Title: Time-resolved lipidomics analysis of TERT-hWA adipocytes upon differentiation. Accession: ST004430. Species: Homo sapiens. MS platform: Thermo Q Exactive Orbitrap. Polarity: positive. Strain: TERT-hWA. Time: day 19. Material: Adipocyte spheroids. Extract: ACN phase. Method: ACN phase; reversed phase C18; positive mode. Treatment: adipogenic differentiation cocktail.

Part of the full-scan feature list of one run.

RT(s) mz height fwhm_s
1771 306.2428 6.6e4 180
1771 638.6573 4.8e4 27
1774 316.1755 8.2e4 687
1774 341.2675 6.9e4 74
1774 351.1784 6.3e4 587
1774 336.2384 5.9e4 178
1774 280.1757 5.7e4 98
1777 330.9004 1.7e5 401
1777 702.5373 7.9e4 682
1777 470.8127 7.0e4 164
1777 585.4768 5.7e4 16
1777 310.2005 5.5e4 42
1777 493.8946 5.3e4 40
1777 344.2072 5.1e4 19
1779 317.3055 9.5e4 804
1779 305.1722 5.7e4 16
1779 307.1898 5.5e4 19
1782 414.3135 1.5e5 618
1782 334.2953 6.5e4 45
1782 256.1625 5.2e4 19
1782 384.3476 4.5e4 27
1785 381.1891 9.7e4 940
1785 367.2103 6.7e4 98
1785 292.1758 5.8e4 24
1787 337.2352 9.5e4 817
1787 369.2976 5.4e4 45
1790 281.2478 1.3e5 929
1790 274.8818 1.2e5 687
1790 381.3413 6.4e4 209
1790 297.2053 5.1e4 19
1790 360.2017 4.8e4 37
1793 387.1363 5.8e4 72
1793 371.1015 5.5e4 34
1793 388.8597 5.2e4 40
1795 311.1845 9.6e4 836
1795 364.2337 8.5e4 589
1795 310.2231 7.6e4 1073
1795 286.2382 7.6e4 1129
1795 524.3961 6.4e4 88
1795 478.9275 6.0e4 27
1795 372.0663 5.3e4 16
1795 274.1715 5.1e4 13
1795 391.3112 4.7e4 53
1798 285.1313 1.7e5 780
1798 356.2796 1.5e5 695
1798 352.2483 1.3e5 615
1798 336.2021 1.2e5 456
1798 362.2168 1.2e5 1004
1798 286.1653 6.4e4 42
1798 279.1943 5.6e4 270
1798 588.5529 5.2e4 26
1801 316.2122 6.2e4 340
1801 585.4771 5.9e4 34
1801 305.2455 5.5e4 56
1801 405.2642 5.3e4 40
1801 300.1139 5.0e4 19
1803 400.2336 8.6e4 708
1803 351.1783 7.6e4 159
1803 307.1518 6.4e4 19
1806 289.1779 6.2e4 98
1811 538.8011 6.1e4 21
1811 374.2176 5.6e4 42
1811 363.3113 4.7e4 34
1814 339.1419 1.4e5 695
1814 353.1941 6.9e4 297
1814 372.0662 5.2e4 13
1814 328.2484 5.0e4 19
1816 628.5004 1.1e5 948
1816 429.8441 4.7e4 29
1822 505.8638 1.5e5 321
1822 439.8724 5.1e4 29
1822 290.2774 4.7e4 26
1824 602.8509 1.0e5 387
1824 278.1605 4.9e4 24
1824 306.2642 4.7e4 24
1827 253.1802 1.7e5 905
1827 600.4690 1.7e5 924
1827 353.1576 8.0e4 724
1827 257.1750 6.8e4 342
1827 261.1314 6.6e4 140
1827 524.3959 6.2e4 21
1827 286.1653 5.6e4 32
1827 427.2311 5.2e4 16
1830 568.3257 5.5e4 56
1830 555.1774 5.5e4 37
1830 336.2384 5.3e4 32
1832 257.2114 5.9e4 48
1832 362.2277 5.6e4 66
1835 309.1678 9.1e4 682
1835 255.1212 8.8e4 655
1835 353.2303 6.1e4 32
1838 283.1157 1.3e5 698
1838 311.2948 6.4e4 138
1838 418.2441 6.2e4 16
1838 352.2338 5.6e4 56
1838 371.1014 4.8e4 24
1838 524.8349 4.7e4 32
1840 271.1532 1.1e5 980
1840 338.2323 9.0e4 528
1840 290.1962 7.1e4 124
1840 304.2126 6.1e4 40
1840 284.3315 5.4e4 56
1840 688.5216 5.0e4 90
1840 307.1892 5.0e4 24
1843 483.4096 1.5e5 817
1843 343.1734 1.1e5 700
1843 303.2898 1.0e5 692
1843 344.0352 5.8e4 26
1843 588.5534 5.5e4 19
1843 264.9102 5.5e4 50
1843 777.8127 5.3e4 21
1848 644.4955 1.3e5 692
1848 265.1421 9.1e4 732
1848 265.1051 7.7e4 241
1848 665.4615 5.9e4 98
1848 468.8730 5.0e4 24
1848 659.5137 5.0e4 42
1848 341.2673 4.9e4 29
1851 288.2172 5.9e4 77
1856 333.3002 1.1e5 993
1856 380.2285 5.8e4 85
1856 555.1773 5.3e4 24
1859 267.1581 1.4e5 908
1859 478.1790 9.3e4 815
1859 253.1051 7.7e4 554
1859 495.8346 7.0e4 244
1859 339.1784 6.5e4 133
1859 429.3197 5.8e4 32
1861 429.2617 1.3e5 1004
1861 498.4009 6.9e4 361
1861 276.2620 6.3e4 111
1861 328.2485 5.2e4 56
1861 278.1602 4.6e4 16
1867 415.2731 1.8e5 1162
1867 276.1810 7.6e4 703
1867 355.1734 6.8e4 130
1867 560.5218 5.9e4 164
1867 272.2226 5.7e4 58
1867 344.1858 5.5e4 21
1867 285.2062 5.0e4 16
1867 330.1915 4.7e4 29
1869 281.1365 1.0e5 599
1869 297.2792 6.5e4 135
1869 301.9885 6.3e4 143
1869 311.2948 6.2e4 21
1869 646.4601 5.8e4 37
1869 300.1137 4.8e4 16
1872 314.1964 1.5e5 722
1872 293.1731 1.4e5 711
1872 397.1841 8.8e4 708
1872 310.2005 7.1e4 125
1875 534.8635 1.4e5 432
1875 317.1362 8.7e4 895
1875 279.1210 7.0e4 753
1875 628.1942 5.9e4 82
1875 456.8476 5.4e4 29
1875 538.8008 5.3e4 24
1877 412.8539 1.8e5 1213
1877 295.1157 1.3e5 703
1877 311.2207 8.4e4 722
1877 290.2774 6.9e4 19
1877 348.2022 6.4e4 80
1877 787.8424 5.1e4 34
1880 555.4666 7.9e4 236
1880 258.1705 6.6e4 363
1880 463.1315 6.5e4 98
1880 369.2976 5.6e4 64
1880 267.2686 5.3e4 32
1883 338.2692 1.3e5 520
1883 281.0999 4.7e4 45
1885 313.1624 1.7e5 983
1885 284.2669 9.7e4 1009
1885 557.4462 7.8e4 815
1885 286.2744 5.6e4 29
1888 466.8757 1.5e5 443
1888 297.1314 1.1e5 671
1888 351.3305 9.4e4 841
1888 281.2109 5.6e4 135
1888 555.1776 5.0e4 16
1891 456.2303 5.9e4 40
1891 334.2953 5.3e4 61
1893 329.1948 4.8e4 19
1896 341.1576 1.7e5 708
1896 300.2022 1.5e5 991
1896 421.8889 5.8e4 34
1899 281.1736 1.7e5 1089
1899 548.8292 1.3e5 257
1899 684.8042 9.1e4 220
1899 326.2545 6.6e4 156
1899 289.1776 5.9e4 93
1899 468.8731 5.8e4 24
1899 400.8850 5.2e4 34
1901 437.8759 1.7e5 993
1901 335.2216 1.5e5 645
1901 616.8165 1.0e5 196
1901 750.7945 9.8e4 239
1901 300.1139 6.6e4 53
1901 287.1476 5.8e4 53
1901 291.1570 5.7e4 103
1901 290.2773 4.9e4 13
